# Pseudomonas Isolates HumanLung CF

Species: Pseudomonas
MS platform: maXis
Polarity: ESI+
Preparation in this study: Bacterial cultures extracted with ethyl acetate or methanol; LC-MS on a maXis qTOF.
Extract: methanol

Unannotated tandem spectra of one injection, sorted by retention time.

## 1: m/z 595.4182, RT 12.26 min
> 111.0401 42
> 171.0617 41
> 172.8567 42
> 226.9500 73
> 311.2927 100
> 362.9271 37
> 375.2014 40
> 524.8442 40
> 525.3184 36
> 558.5614 49

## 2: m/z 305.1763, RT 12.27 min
> 104.0504 30
> 121.0884 22
> 129.9893 19
> 186.0176 20
> 231.8286 24
> 268.0625 23
> 277.9836 23
> 303.1022 20
> 303.1411 100
> 303.3638 19

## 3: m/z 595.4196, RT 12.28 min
> 119.0152 42
> 311.3030 43
> 403.1465 44
> 409.1730 49
> 507.2634 54
> 525.2904 57
> 558.5530 100
> 585.6508 51
> 592.3845 57
> 593.3647 62

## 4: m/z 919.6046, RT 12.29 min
> 257.1000 100
> 258.1031 12
> 259.0784 8
> 259.1162 7
> 260.0786 5
> 260.1632 6
> 261.1313 22
> 270.9799 5
> 685.4343 7
> 853.7353 5

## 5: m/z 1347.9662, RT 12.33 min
> 607.3884 5
> 685.4358 100
> 686.4373 52
> 687.4449 19
> 688.4417 4
> 689.8718 4
> 1019.7577 4

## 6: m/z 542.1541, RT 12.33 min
> 147.0700 42
> 213.9334 42
> 268.9658 42
> 270.9783 68
> 458.9428 62
> 494.4404 43
> 538.5894 100
> 539.3220 82
> 540.2796 48
> 540.3196 55

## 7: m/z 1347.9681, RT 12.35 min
> 685.4368 100
> 686.4368 68
> 687.4413 14

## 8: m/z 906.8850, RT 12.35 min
> 226.9507 30
> 243.0808 29
> 243.1218 23
> 245.1001 100
> 246.1017 20
> 634.8684 24
> 702.8748 19
> 770.8564 21
> 903.5560 22
> 904.5685 21

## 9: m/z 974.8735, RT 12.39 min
> 158.9665 19
> 309.1289 28
> 310.1393 24
> 313.2085 47
> 314.2145 23
> 315.1064 80
> 315.2252 100
> 430.9138 23
> 702.8729 26
> 838.8270 33

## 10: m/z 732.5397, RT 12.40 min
> 226.9573 8
> 495.2726 17
> 551.3348 14
> 552.3422 8
> 663.4559 18
> 686.4446 15
> 687.4439 100
> 688.4457 34
> 689.4416 9
> 728.4725 8

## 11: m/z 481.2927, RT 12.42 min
> 163.1587 63
> 168.9812 61
> 226.2134 55
> 231.0948 63
> 243.9365 60
> 262.2892 59
> 272.7476 71
> 441.2908 78
> 442.3057 100
> 465.8789 59

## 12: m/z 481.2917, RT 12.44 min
> 141.1278 37
> 158.9685 39
> 226.9466 35
> 271.1852 45
> 299.9940 35
> 337.1367 37
> 433.3028 35
> 441.2955 100
> 441.3745 46
> 478.0970 33

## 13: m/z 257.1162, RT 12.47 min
> 120.9831 51
> 172.9899 54
> 184.1092 45
> 205.0411 49
> 217.1255 46
> 227.1326 48
> 239.1526 55
> 245.1370 67
> 255.1567 100

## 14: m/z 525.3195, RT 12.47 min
> 193.0870 51
> 226.9578 43
> 265.9554 44
> 383.1000 45
> 460.8715 44
> 509.7842 47
> 522.3125 44
> 522.4398 47
> 522.5900 100
> 523.5591 51

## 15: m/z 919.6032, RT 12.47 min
> 158.9632 12
> 226.9507 19
> 257.0992 100
> 258.1057 13
> 259.0811 23
> 261.1277 16
> 261.1622 14
> 575.5056 12
> 793.5076 11
> 917.5938 13

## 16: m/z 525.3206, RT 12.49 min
> 207.8801 67
> 211.1342 65
> 255.9775 60
> 298.2774 82
> 320.6670 64
> 444.0335 62
> 485.7894 62
> 523.2593 68
> 523.3231 100
> 523.5995 63

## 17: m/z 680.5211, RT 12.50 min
> 135.0027 44
> 226.9459 58
> 406.9478 30
> 439.2019 58
> 440.2336 35
> 495.2647 64
> 496.2640 47
> 551.3272 61
> 663.4517 100
> 664.4523 55

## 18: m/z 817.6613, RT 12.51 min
> 226.9516 16
> 270.9736 20
> 352.8982 12
> 362.9230 15
> 542.9246 14
> 566.8790 9
> 610.9166 11
> 685.4335 11
> 815.5095 100
> 815.6451 12

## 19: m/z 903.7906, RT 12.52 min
> 226.9514 100
> 245.1012 16
> 294.9397 15
> 362.9249 31
> 430.9158 28
> 498.9056 14
> 634.8784 20
> 770.8369 16
> 770.8751 22
> 901.7243 15
